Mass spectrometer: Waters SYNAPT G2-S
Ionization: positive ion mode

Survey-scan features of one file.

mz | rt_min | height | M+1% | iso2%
145.102 | 2.83 | 1.6e3 | - | -
351.179 | 2.83 | 1.4e3 | - | -
233.152 | 2.83 | 1.3e3 | - | -
153.055 | 2.83 | 1.1e3 | - | -
193.158 | 2.83 | 7.7e2 | - | -
309.167 | 2.83 | 7.7e2 | - | -
173.133 | 2.83 | 7.2e2 | - | -
115.055 | 2.83 | 5.9e2 | - | -
171.149 | 2.83 | 4.4e2 | - | -
170.118 | 2.84 | 8.0e3 | 19 | -
423.162 | 2.84 | 2.2e3 | - | -
189.127 | 2.84 | 1.8e3 | - | -
147.117 | 2.84 | 1.5e3 | - | -
159.117 | 2.84 | 6.8e2 | - | -
125.987 | 2.84 | 4.0e2 | - | -
285.076 | 2.86 | 7.8e3 | 17 | -
371.167 | 2.86 | 2.9e3 | - | -
457.204 | 2.86 | 2.5e3 | - | -
239.126 | 2.86 | 1.3e3 | - | -
191.107 | 2.86 | 1.3e3 | - | -
473.172 | 2.86 | 9.0e2 | - | -
306.131 | 2.86 | 8.7e2 | - | -
307.058 | 2.86 | 6.9e2 | - | -
287.054 | 2.86 | 6.2e2 | - | -
341.193 | 2.86 | 6.1e2 | - | -
313.107 | 2.86 | 5.9e2 | - | -
204.950 | 2.86 | 5.4e2 | - | -
353.154 | 2.86 | 4.0e2 | - | -
213.185 | 2.88 | 3.8e3 | - | -
121.101 | 2.88 | 3.3e3 | - | -
268.155 | 2.88 | 2.9e3 | - | -
195.174 | 2.88 | 1.8e3 | - | -
107.086 | 2.88 | 1.7e3 | - | -
151.112 | 2.88 | 1.7e3 | - | -
295.188 | 2.88 | 1.6e3 | - | -
290.136 | 2.88 | 1.6e3 | - | -
395.225 | 2.88 | 1.6e3 | - | -
135.117 | 2.88 | 1.5e3 | - | -
413.175 | 2.88 | 1.4e3 | - | -
473.205 | 2.88 | 1.4e3 | - | -
175.112 | 2.88 | 1.3e3 | - | -
193.122 | 2.88 | 1.3e3 | - | -
389.217 | 2.88 | 1.1e3 | - | -
429.209 | 2.88 | 1.1e3 | - | -
214.086 | 2.88 | 1.0e3 | - | -
279.171 | 2.88 | 9.4e2 | - | -
235.168 | 2.88 | 9.3e2 | - | -
149.133 | 2.88 | 8.0e2 | - | -
251.126 | 2.88 | 7.6e2 | - | -
395.162 | 2.88 | 6.9e2 | - | -
442.127 | 2.88 | 6.0e2 | - | -
351.018 | 2.88 | 5.8e2 | - | -
236.169 | 2.88 | 4.1e2 | - | -
349.137 | 2.89 | 8.9e3 | - | -
491.118 | 2.89 | 8.1e3 | - | -
275.091 | 2.89 | 4.5e3 | - | -
331.127 | 2.89 | 4.4e3 | - | -
235.107 | 2.89 | 4.3e3 | - | -
277.118 | 2.89 | 3.4e3 | - | -
233.128 | 2.89 | 3.2e3 | - | -
149.060 | 2.89 | 3.0e3 | - | -
315.087 | 2.89 | 2.6e3 | - | -
134.097 | 2.89 | 2.5e3 | - | -
257.080 | 2.89 | 2.0e3 | - | -
237.148 | 2.89 | 1.6e3 | - | -
121.065 | 2.89 | 1.5e3 | - | -
249.149 | 2.89 | 1.3e3 | - | -
192.102 | 2.89 | 1.2e3 | - | -
315.152 | 2.89 | 6.7e2 | - | -
231.138 | 2.89 | 6.5e2 | - | -
351.139 | 2.89 | 5.7e2 | - | -
325.162 | 2.89 | 5.0e2 | - | -
237.110 | 2.89 | 5.0e2 | - | -
209.079 | 2.89 | 3.7e2 | - | -
240.160 | 2.91 | 1.9e3 | - | -
447.092 | 2.91 | 1.9e3 | - | -
103.009 | 2.91 | 1.6e3 | - | -
223.094 | 2.91 | 8.2e2 | - | -
281.137 | 2.91 | 5.8e2 | - | -
259.096 | 2.91 | 5.2e2 | - | -
251.164 | 2.91 | 4.0e2 | - | -
339.178 | 2.91 | 3.7e2 | - | -
387.162 | 2.93 | 6.1e3 | 24 | -
389.138 | 2.93 | 2.1e3 | - | -
253.141 | 2.93 | 1.6e3 | - | -
203.128 | 2.93 | 1.4e3 | - | -
267.157 | 2.93 | 1.4e3 | - | -
285.131 | 2.93 | 1.1e3 | - | -
185.117 | 2.93 | 1.0e3 | - | -
157.123 | 2.93 | 6.7e2 | - | -
280.096 | 2.93 | 4.5e2 | - | -
245.153 | 2.93 | 4.0e2 | - | -
160.077 | 2.93 | 3.7e2 | - | -
471.088 | 2.95 | 3.8e3 | - | -
403.134 | 2.95 | 1.0e3 | - | -
382.206 | 2.95 | 6.3e2 | - | -
163.040 | 2.95 | 4.9e2 | - | -
144.992 | 2.95 | 4.3e2 | - | -
226.144 | 2.96 | 4.2e3 | - | -
144.035 | 2.96 | 6.3e2 | - | -
